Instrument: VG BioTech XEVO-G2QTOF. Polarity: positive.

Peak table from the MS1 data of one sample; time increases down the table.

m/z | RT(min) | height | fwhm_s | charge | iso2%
471.280 | 4.80 | 7.2e2 | 1 | - | -
125.099 | 4.80 | 3.7e2 | 1 | - | -
569.247 | 4.80 | 7.3e2 | 1 | - | -
205.071 | 4.80 | 2.9e2 | 1 | - | -
125.095 | 4.81 | 4.0e2 | 1 | - | -
608.282 | 4.81 | 3.5e2 | 1 | - | -
624.285 | 4.81 | 6.8e2 | 2 | - | -
128.949 | 4.81 | 3.5e2 | 2 | - | -
423.286 | 4.81 | 3.3e2 | 1 | - | -
608.290 | 4.81 | 3.3e2 | 1 | - | -
551.238 | 4.81 | 2.9e2 | 1 | - | -
607.281 | 4.82 | 3.4e2 | 1 | - | -
438.199 | 4.82 | 7.3e2 | 2 | - | -
453.274 | 4.82 | 3.0e2 | 1 | - | -
327.237 | 4.82 | 2.9e2 | 2 | - | -
471.273 | 4.83 | 3.9e2 | 1 | - | -
207.157 | 4.83 | 4.8e2 | 1 | - | -
567.233 | 4.83 | 3.0e2 | 3 | - | -
423.290 | 4.83 | 3.1e2 | 2 | - | -
186.955 | 4.83 | 4.0e2 | 1 | - | -
551.237 | 4.83 | 2.9e2 | 1 | - | -
441.290 | 4.83 | 2.9e2 | 1 | - | -
569.248 | 4.84 | 7.8e2 | 1 | - | -
207.160 | 4.84 | 6.6e2 | 1 | - | -
441.301 | 4.84 | 5.8e2 | 2 | - | -
191.143 | 4.84 | 4.0e2 | 2 | - | -
439.199 | 4.84 | 3.1e2 | 1 | - | -
592.306 | 4.85 | 5.1e2 | 1 | - | -
327.231 | 4.85 | 3.0e2 | 1 | - | -
592.285 | 4.85 | 4.1e2 | 1 | - | -
213.148 | 4.86 | 3.2e2 | 2 | - | -
175.153 | 4.86 | 3.2e2 | 1 | - | -
504.276 | 4.87 | 3.1e2 | 1 | - | -
175.148 | 4.87 | 4.3e2 | 2 | - | -
135.118 | 4.87 | 4.9e2 | 3 | - | -
119.086 | 4.87 | 3.9e2 | 3 | - | -
186.956 | 4.87 | 3.9e2 | 2 | - | -
497.179 | 4.87 | 6.6e2 | 2 | 1 | -
128.951 | 4.87 | 4.4e2 | 5 | - | -
592.286 | 4.87 | 7.5e2 | 1 | - | -
119.083 | 4.88 | 2.9e2 | 1 | - | -
592.295 | 4.88 | 7.7e2 | 1 | - | -
110.020 | 4.88 | 4.5e2 | 2 | - | -
186.958 | 4.89 | 3.4e2 | 2 | - | -
608.302 | 4.89 | 4.5e2 | 1 | - | -
608.287 | 4.90 | 4.1e2 | 1 | - | -
423.295 | 4.90 | 3.4e2 | 1 | - | -
169.976 | 4.91 | 4.5e2 | 1 | - | -
424.291 | 4.91 | 4.1e2 | 1 | - | -
405.282 | 4.92 | 4.9e2 | 1 | - | -
565.210 | 4.92 | 3.0e2 | 1 | 1 | -
567.218 | 4.92 | 3.4e2 | 1 | - | -
345.242 | 4.92 | 6.9e2 | 2 | - | -
211.173 | 4.92 | 3.3e2 | 1 | - | -
169.978 | 4.92 | 4.1e2 | 1 | - | -
459.230 | 4.92 | 5.1e2 | 1 | - | -
405.275 | 4.93 | 6.4e2 | 2 | - | -
309.220 | 4.93 | 4.2e2 | 2 | - | -
565.217 | 4.93 | 3.0e2 | 1 | - | -
547.201 | 4.94 | 3.1e2 | 0 | - | -
792.330 | 4.95 | 4.2e2 | 1 | - | -
186.959 | 4.95 | 3.0e2 | 2 | - | -
606.259 | 4.96 | 3.6e2 | 1 | - | -
379.161 | 4.96 | 4.3e2 | 2 | - | -
792.339 | 4.96 | 5.8e2 | 3 | 1 | -
625.258 | 4.96 | 6.4e2 | 1 | - | -
626.280 | 4.96 | 4.5e2 | 1 | - | -
794.348 | 4.96 | 3.4e2 | 2 | - | -
812.329 | 4.96 | 6.1e2 | 2 | 1 | -
606.289 | 4.97 | 4.2e2 | 1 | 1 | -
405.280 | 4.97 | 7.6e2 | 1 | - | -
813.338 | 4.97 | 3.0e2 | 2 | - | -
123.081 | 4.97 | 2.9e2 | 2 | - | -
792.321 | 4.97 | 3.7e2 | 1 | - | -
365.134 | 4.97 | 3.6e2 | 2 | - | -
789.400 | 4.97 | 3.0e2 | 1 | - | -
125.096 | 4.97 | 3.6e2 | 3 | - | -
378.661 | 4.98 | 6.9e2 | 2 | - | -
807.421 | 4.98 | 4.5e2 | 1 | - | -
127.037 | 4.98 | 4.2e2 | 2 | - | -
576.300 | 4.98 | 4.2e2 | 3 | - | -
251.181 | 4.98 | 2.9e2 | 3 | - | -
825.422 | 4.98 | 5.6e2 | 1 | 1 | 17
299.237 | 4.98 | 5.4e2 | 3 | - | -
406.277 | 4.98 | 4.3e2 | 1 | - | -
881.395 | 4.98 | 3.7e2 | 2 | - | -
453.262 | 4.98 | 3.3e2 | 2 | - | -
793.349 | 4.98 | 3.2e2 | 2 | - | -
442.303 | 4.98 | 7.0e2 | 2 | - | -
328.234 | 4.98 | 3.7e2 | 3 | - | -
645.377 | 4.98 | 3.4e2 | 1 | - | -
607.270 | 4.98 | 3.3e2 | 1 | - | -
442.308 | 4.98 | 5.7e2 | 1 | - | -
607.280 | 4.98 | 3.6e2 | 1 | - | -
606.296 | 4.98 | 3.2e2 | 1 | - | -
427.321 | 4.99 | 3.2e2 | 2 | - | -
187.060 | 4.99 | 7.4e2 | 3 | - | -
626.273 | 4.99 | 5.1e2 | 1 | - | -
346.245 | 4.99 | 3.3e2 | 1 | - | -
309.220 | 4.99 | 7.6e2 | 3 | 1 | -
645.370 | 4.99 | 5.9e2 | 2 | - | -
267.176 | 4.99 | 3.1e2 | 1 | - | -
551.233 | 4.99 | 6.6e2 | 4 | - | -
825.436 | 4.99 | 5.2e2 | 1 | - | -
425.267 | 4.99 | 4.7e2 | 3 | - | -
567.218 | 4.99 | 4.2e2 | 1 | - | -
439.199 | 4.99 | 3.8e2 | 1 | - | -
442.298 | 4.99 | 4.0e2 | 1 | - | -
807.428 | 4.99 | 3.6e2 | 1 | - | -
127.040 | 5.00 | 5.1e2 | 3 | - | -
755.337 | 5.00 | 4.8e2 | 3 | - | -
625.302 | 5.00 | 3.4e2 | 0 | - | -
812.345 | 5.00 | 3.0e2 | 1 | - | -
427.330 | 5.00 | 3.3e2 | 1 | - | -
567.232 | 5.00 | 5.4e2 | 3 | - | -
867.420 | 5.01 | 3.6e2 | 1 | - | -
453.265 | 5.01 | 3.2e2 | 1 | - | -
606.262 | 5.01 | 3.3e2 | 1 | - | -
163.040 | 5.01 | 3.2e2 | 1 | - | -
424.284 | 5.01 | 2.9e2 | 1 | - | -
110.018 | 5.02 | 3.1e2 | 3 | - | -
169.977 | 5.02 | 3.9e2 | 3 | - | -
535.228 | 5.02 | 4.7e2 | 1 | - | -
624.290 | 5.02 | 6.6e2 | 1 | - | -
186.955 | 5.03 | 3.7e2 | 1 | - | -
110.020 | 5.03 | 5.3e2 | 2 | - | -
171.149 | 5.03 | 4.1e2 | 2 | - | -
647.299 | 5.03 | 3.7e2 | 0 | - | -
665.320 | 5.03 | 3.0e2 | 1 | - | -
441.296 | 5.03 | 8.0e2 | 0 | - | -
551.231 | 5.04 | 5.1e2 | 1 | - | -
665.309 | 5.04 | 3.8e2 | 1 | - | -
441.301 | 5.05 | 4.5e2 | 1 | - | -
205.069 | 5.05 | 3.0e2 | 1 | - | -
794.339 | 5.06 | 3.7e2 | 2 | 1 | -
534.221 | 5.06 | 5.7e2 | 3 | - | -
794.360 | 5.06 | 5.5e2 | 3 | 1 | -
552.226 | 5.06 | 3.0e2 | 1 | - | -
381.139 | 5.07 | 4.7e2 | 2 | 1 | -
665.324 | 5.07 | 3.4e2 | 1 | - | -
128.954 | 5.07 | 3.7e2 | 1 | - | -
753.319 | 5.07 | 5.0e2 | 1 | - | -
535.216 | 5.07 | 4.7e2 | 1 | - | -
441.293 | 5.07 | 3.2e2 | 1 | - | -
110.019 | 5.07 | 4.9e2 | 2 | - | -
534.227 | 5.08 | 4.4e2 | 1 | - | -
169.975 | 5.08 | 3.7e2 | 1 | - | -
567.228 | 5.08 | 7.1e2 | 3 | 1 | 38
569.243 | 5.09 | 3.4e2 | 1 | - | -
128.951 | 5.09 | 3.4e2 | 3 | - | -
567.220 | 5.09 | 5.2e2 | 2 | - | -
186.959 | 5.10 | 3.5e2 | 1 | - | -
169.979 | 5.10 | 3.5e2 | 1 | - | -
130.967 | 5.10 | 4.4e2 | 2 | - | -
186.955 | 5.10 | 3.4e2 | 2 | - | -
169.977 | 5.11 | 4.8e2 | 1 | - | -
254.151 | 5.12 | 4.7e2 | 1 | - | -
441.297 | 5.12 | 3.2e2 | 2 | - | -
237.122 | 5.12 | 3.2e2 | 1 | - | -
254.155 | 5.13 | 6.9e2 | 1 | - | -
423.299 | 5.14 | 3.2e2 | 1 | - | -
169.087 | 5.14 | 4.2e2 | 1 | - | -
254.151 | 5.14 | 3.8e2 | 1 | - | -
169.976 | 5.14 | 4.1e2 | 2 | - | -
186.958 | 5.15 | 4.1e2 | 0 | - | -
163.039 | 5.15 | 3.0e2 | 1 | - | -
441.304 | 5.15 | 3.3e2 | 1 | - | -
572.275 | 5.17 | 3.7e2 | 1 | - | -
169.088 | 5.17 | 3.0e2 | 1 | 1 | -
365.142 | 5.17 | 5.5e2 | 3 | - | -
572.266 | 5.18 | 6.8e2 | 3 | 1 | -
169.976 | 5.18 | 3.3e2 | 1 | - | -
186.960 | 5.18 | 3.1e2 | 1 | - | -
110.018 | 5.18 | 3.9e2 | 3 | - | -
365.136 | 5.20 | 3.8e2 | 0 | - | -
225.148 | 5.20 | 3.0e2 | 3 | - | -
277.634 | 5.23 | 4.2e2 | 2 | - | -
1216.595 | 5.23 | 2.9e2 | 1 | - | -
593.289 | 5.23 | 3.0e2 | 2 | - | -
585.241 | 5.23 | 4.9e2 | 3 | - | -
425.204 | 5.23 | 3.6e2 | 1 | - | -
1216.565 | 5.23 | 3.2e2 | 1 | 1 | -
125.059 | 5.23 | 3.4e2 | 1 | - | -
170.089 | 5.24 | 5.2e2 | 6 | - | -
1113.569 | 5.24 | 3.9e2 | 1 | - | -
1215.580 | 5.24 | 3.9e2 | 2 | - | -
123.080 | 5.24 | 7.4e2 | 4 | 1 | -
404.191 | 5.24 | 7.2e2 | 2 | - | -
302.184 | 5.24 | 5.1e2 | 2 | - | -
469.259 | 5.24 | 4.9e2 | 2 | - | -
265.159 | 5.24 | 4.5e2 | 3 | - | -
286.637 | 5.24 | 3.5e2 | 2 | 2 | -
277.631 | 5.24 | 5.1e2 | 1 | - | -
323.627 | 5.24 | 3.2e2 | 1 | - | -
112.020 | 5.25 | 3.6e2 | 1 | - | -
776.332 | 5.25 | 5.3e2 | 1 | - | -
585.235 | 5.25 | 5.0e2 | 1 | - | -
128.951 | 5.25 | 3.6e2 | 3 | - | -
585.250 | 5.26 | 3.7e2 | 1 | - | -
404.182 | 5.26 | 3.5e2 | 1 | - | -
361.659 | 5.26 | 3.1e2 | 1 | - | -
469.270 | 5.26 | 3.5e2 | 1 | - | -
371.666 | 5.26 | 3.9e2 | 2 | - | -
469.255 | 5.27 | 3.3e2 | 1 | 1 | -
592.292 | 5.27 | 3.6e2 | 1 | - | -
380.172 | 5.27 | 3.2e2 | 1 | - | -
169.978 | 5.27 | 4.8e2 | 1 | - | -
348.670 | 5.27 | 4.6e2 | 1 | - | -
182.988 | 5.27 | 3.2e2 | 1 | - | -
295.630 | 5.28 | 3.1e2 | 1 | - | -
778.339 | 5.28 | 3.0e2 | 1 | - | -
379.669 | 5.28 | 6.8e2 | 2 | - | -
592.270 | 5.28 | 4.0e2 | 1 | - | -
371.172 | 5.29 | 6.7e2 | 1 | - | -
590.248 | 5.29 | 5.1e2 | 1 | - | -
609.306 | 5.29 | 4.1e2 | 0 | - | -
295.628 | 5.29 | 3.7e2 | 2 | - | -
301.180 | 5.29 | 3.2e2 | 1 | - | -
361.659 | 5.29 | 3.0e2 | 1 | - | -
797.349 | 5.29 | 7.6e2 | 2 | - | -
371.166 | 5.29 | 6.7e2 | 2 | - | -
110.022 | 5.30 | 3.5e2 | 1 | - | -
186.956 | 5.30 | 4.0e2 | 2 | - | -
608.301 | 5.30 | 7.9e2 | 1 | - | -
797.382 | 5.30 | 3.7e2 | 1 | - | -
609.266 | 5.31 | 7.1e2 | 1 | - | -
265.158 | 5.31 | 4.1e2 | 1 | - | -
371.161 | 5.31 | 4.6e2 | 1 | 2 | -
591.278 | 5.31 | 3.4e2 | 1 | - | -
549.209 | 5.31 | 3.3e2 | 1 | - | -
265.154 | 5.32 | 3.0e2 | 1 | - | -
169.977 | 5.32 | 3.8e2 | 3 | - | -
531.202 | 5.32 | 3.6e2 | 3 | - | -
796.349 | 5.33 | 5.0e2 | 1 | - | -
422.202 | 5.33 | 3.4e2 | 1 | - | -
549.212 | 5.33 | 7.0e2 | 1 | - | -
451.247 | 5.33 | 6.7e2 | 2 | - | -
381.138 | 5.33 | 4.9e2 | 1 | - | -
720.335 | 5.33 | 3.6e2 | 1 | - | -
469.260 | 5.33 | 3.4e2 | 1 | 1 | -
381.129 | 5.33 | 4.1e2 | 2 | - | -
608.274 | 5.34 | 6.2e2 | 1 | - | -
585.236 | 5.34 | 4.2e2 | 1 | - | -
551.237 | 5.34 | 6.2e2 | 0 | - | -
381.145 | 5.34 | 3.4e2 | 1 | - | -
590.266 | 5.34 | 3.5e2 | 1 | - | -
415.227 | 5.34 | 3.2e2 | 2 | - | -
719.331 | 5.34 | 6.9e2 | 1 | - | -
549.225 | 5.34 | 4.3e2 | 2 | - | -
421.266 | 5.34 | 4.2e2 | 1 | - | -
158.002 | 5.34 | 3.0e2 | 2 | - | -
566.216 | 5.35 | 3.0e2 | 1 | - | -
565.203 | 5.35 | 5.4e2 | 2 | - | -
608.256 | 5.35 | 3.7e2 | 1 | - | -
569.226 | 5.35 | 3.4e2 | 3 | 1 | -
451.251 | 5.35 | 5.7e2 | 1 | - | -
485.255 | 5.35 | 3.7e2 | 1 | - | -
381.132 | 5.36 | 3.2e2 | 1 | - | -
547.201 | 5.36 | 7.0e2 | 2 | - | -
283.177 | 5.36 | 3.8e2 | 1 | - | -
533.237 | 5.36 | 3.0e2 | 2 | - | -
720.331 | 5.36 | 5.0e2 | 1 | - | -
155.105 | 5.36 | 3.9e2 | 1 | - | -
342.161 | 5.36 | 3.0e2 | 1 | - | -
405.270 | 5.36 | 3.0e2 | 1 | - | -
397.128 | 5.36 | 3.6e2 | 2 | - | -
299.168 | 5.36 | 3.2e2 | 1 | - | -
549.209 | 5.37 | 3.5e2 | 1 | - | -
169.979 | 5.37 | 3.5e2 | 3 | - | -
533.231 | 5.37 | 3.0e2 | 1 | - | -
421.269 | 5.37 | 2.9e2 | 1 | - | -
567.223 | 5.38 | 5.4e2 | 1 | - | -
471.278 | 5.38 | 4.7e2 | 1 | 1 | -
547.186 | 5.38 | 4.8e2 | 1 | - | -
567.233 | 5.38 | 5.0e2 | 1 | - | -
128.950 | 5.39 | 4.6e2 | 2 | - | -
551.225 | 5.39 | 3.8e2 | 1 | - | -
463.189 | 5.39 | 2.9e2 | 1 | - | -
442.264 | 5.40 | 5.3e2 | 1 | - | -
123.083 | 5.40 | 3.7e2 | 1 | - | -
471.283 | 5.40 | 3.3e2 | 2 | - | -
485.258 | 5.40 | 3.5e2 | 1 | - | -
558.293 | 5.40 | 3.1e2 | 1 | 1 | -
590.271 | 5.40 | 4.9e2 | 2 | - | -
463.195 | 5.40 | 4.0e2 | 2 | - | -
619.282 | 5.40 | 3.9e2 | 1 | - | -
169.975 | 5.40 | 5.0e2 | 0 | - | -
130.966 | 5.40 | 3.4e2 | 1 | - | -
442.264 | 5.41 | 3.7e2 | 1 | - | -
828.438 | 5.41 | 2.9e2 | 1 | 1 | -
785.406 | 5.41 | 7.2e2 | 1 | - | -
812.466 | 5.41 | 3.0e2 | 1 | - | -
443.300 | 5.41 | 4.0e2 | 1 | - | -
255.205 | 5.41 | 3.8e2 | 1 | - | -
501.319 | 5.41 | 5.4e2 | 3 | - | -
812.440 | 5.41 | 3.3e2 | 2 | 1 | -
187.097 | 5.41 | 3.3e2 | 1 | - | -
739.345 | 5.41 | 5.4e2 | 1 | - | -
255.211 | 5.42 | 5.4e2 | 2 | - | -
422.200 | 5.42 | 3.3e2 | 1 | - | -
610.301 | 5.42 | 3.2e2 | 1 | - | -
806.343 | 5.42 | 3.9e2 | 3 | - | -
619.273 | 5.42 | 3.9e2 | 1 | - | -
794.359 | 5.42 | 3.7e2 | 1 | - | -
405.278 | 5.42 | 5.9e2 | 2 | - | -
769.393 | 5.42 | 5.9e2 | 1 | 1 | -
708.385 | 5.42 | 5.4e2 | 2 | - | -
583.229 | 5.43 | 6.1e2 | 1 | - | -
110.020 | 5.43 | 4.6e2 | 1 | - | -
738.328 | 5.43 | 4.9e2 | 1 | 1 | -
769.381 | 5.43 | 4.4e2 | 1 | - | -
443.309 | 5.44 | 3.9e2 | 1 | - | -
112.018 | 5.44 | 5.9e2 | 5 | - | -
796.369 | 5.44 | 3.7e2 | 1 | - | -
708.358 | 5.44 | 6.2e2 | 1 | 1 | -
494.303 | 5.44 | 5.7e2 | 1 | - | -
483.312 | 5.44 | 4.6e2 | 2 | - | -
424.302 | 5.44 | 3.5e2 | 1 | - | -
259.085 | 5.44 | 2.9e2 | 2 | - | -
488.198 | 5.44 | 4.3e2 | 1 | - | -
127.039 | 5.45 | 3.7e2 | 3 | - | -
489.198 | 5.45 | 3.0e2 | 1 | - | -
309.007 | 5.45 | 3.3e2 | 2 | - | -
494.295 | 5.45 | 7.2e2 | 1 | - | -
485.247 | 5.45 | 4.6e2 | 1 | 1 | -
592.303 | 5.46 | 4.3e2 | 1 | 1 | -
435.245 | 5.46 | 4.0e2 | 0 | 1 | -
366.025 | 5.46 | 5.8e2 | 1 | - | -
796.359 | 5.46 | 3.0e2 | 1 | - | -
295.105 | 5.46 | 6.6e2 | 2 | - | -
488.208 | 5.46 | 3.2e2 | 1 | - | -
453.258 | 5.46 | 3.4e2 | 1 | - | -
405.288 | 5.46 | 3.6e2 | 2 | - | -
467.257 | 5.47 | 4.6e2 | 1 | - | -
467.276 | 5.47 | 5.5e2 | 0 | - | -
409.163 | 5.47 | 6.4e2 | 1 | - | -
494.302 | 5.47 | 5.4e2 | 1 | - | -
110.018 | 5.48 | 3.4e2 | 1 | - | -
449.226 | 5.48 | 3.0e2 | 1 | - | -
110.020 | 5.48 | 3.6e2 | 4 | - | -
471.271 | 5.48 | 3.2e2 | 2 | 1 | -
557.132 | 5.48 | 3.2e2 | 1 | - | -
406.209 | 5.48 | 6.0e2 | 2 | - | -
311.202 | 5.48 | 5.0e2 | 2 | - | -
436.261 | 5.48 | 3.1e2 | 1 | - | -
574.283 | 5.48 | 7.0e2 | 3 | 1 | -
534.225 | 5.48 | 6.3e2 | 3 | - | -
454.262 | 5.48 | 3.1e2 | 1 | - | -
435.247 | 5.48 | 7.2e2 | 1 | - | -
267.173 | 5.48 | 3.4e2 | 2 | - | -
593.295 | 5.49 | 7.1e2 | 2 | - | -
593.301 | 5.49 | 6.1e2 | 1 | 1 | -
169.980 | 5.49 | 3.1e2 | 1 | - | -
283.208 | 5.49 | 6.1e2 | 2 | - | -
391.157 | 5.50 | 3.1e2 | 2 | - | -
443.318 | 5.50 | 3.1e2 | 2 | - | -
552.244 | 5.50 | 3.6e2 | 1 | - | -
153.128 | 5.50 | 3.1e2 | 1 | - | -
435.253 | 5.50 | 7.4e2 | 1 | - | -
552.233 | 5.50 | 3.0e2 | 1 | - | -
311.203 | 5.51 | 3.6e2 | 1 | - | -
239.181 | 5.51 | 2.9e2 | 1 | - | -
449.233 | 5.51 | 3.1e2 | 1 | - | -
409.173 | 5.51 | 4.1e2 | 1 | - | -
533.210 | 5.52 | 5.9e2 | 1 | - | -
453.259 | 5.52 | 4.0e2 | 1 | - | -
408.267 | 5.52 | 4.7e2 | 1 | - | -
381.135 | 5.52 | 4.1e2 | 2 | - | -
451.249 | 5.52 | 7.9e2 | 1 | - | -
592.289 | 5.52 | 3.1e2 | 1 | - | -
487.270 | 5.52 | 3.9e2 | 2 | - | -
618.270 | 5.53 | 3.4e2 | 1 | - | -
639.188 | 5.53 | 7.7e2 | 1 | - | -
646.304 | 5.53 | 5.5e2 | 0 | - | -
423.245 | 5.53 | 3.3e2 | 1 | - | -
468.237 | 5.53 | 6.6e2 | 1 | - | -
628.278 | 5.53 | 3.9e2 | 1 | - | -
567.212 | 5.53 | 3.4e2 | 1 | - | -
586.225 | 5.54 | 5.3e2 | 2 | - | -
646.293 | 5.54 | 4.6e2 | 1 | - | -
398.128 | 5.54 | 3.5e2 | 1 | - | -
1201.940 | 5.54 | 3.2e2 | 1 | - | -
567.224 | 5.54 | 6.8e2 | 2 | - | -
151.075 | 5.54 | 4.1e2 | 1 | - | -
450.238 | 5.54 | 7.8e2 | 1 | - | -
171.094 | 5.54 | 4.8e2 | 1 | - | -
1087.492 | 5.54 | 5.1e2 | 1 | - | -
1204.414 | 5.54 | 3.8e2 | 1 | - | -
487.250 | 5.54 | 3.4e2 | 1 | - | -
107.086 | 5.55 | 5.3e2 | 1 | - | -
413.206 | 5.55 | 3.1e2 | 1 | - | -
1005.524 | 5.55 | 3.0e2 | 1 | - | -
1086.504 | 5.55 | 5.5e2 | 1 | - | -
548.317 | 5.55 | 4.9e2 | 2 | - | -
1105.510 | 5.55 | 3.3e2 | 1 | - | -
529.191 | 5.55 | 6.1e2 | 3 | 1 | -
586.215 | 5.55 | 5.5e2 | 1 | - | -
548.327 | 5.55 | 3.6e2 | 1 | - | -
1087.464 | 5.55 | 5.3e2 | 1 | - | -
432.224 | 5.55 | 3.3e2 | 1 | - | -
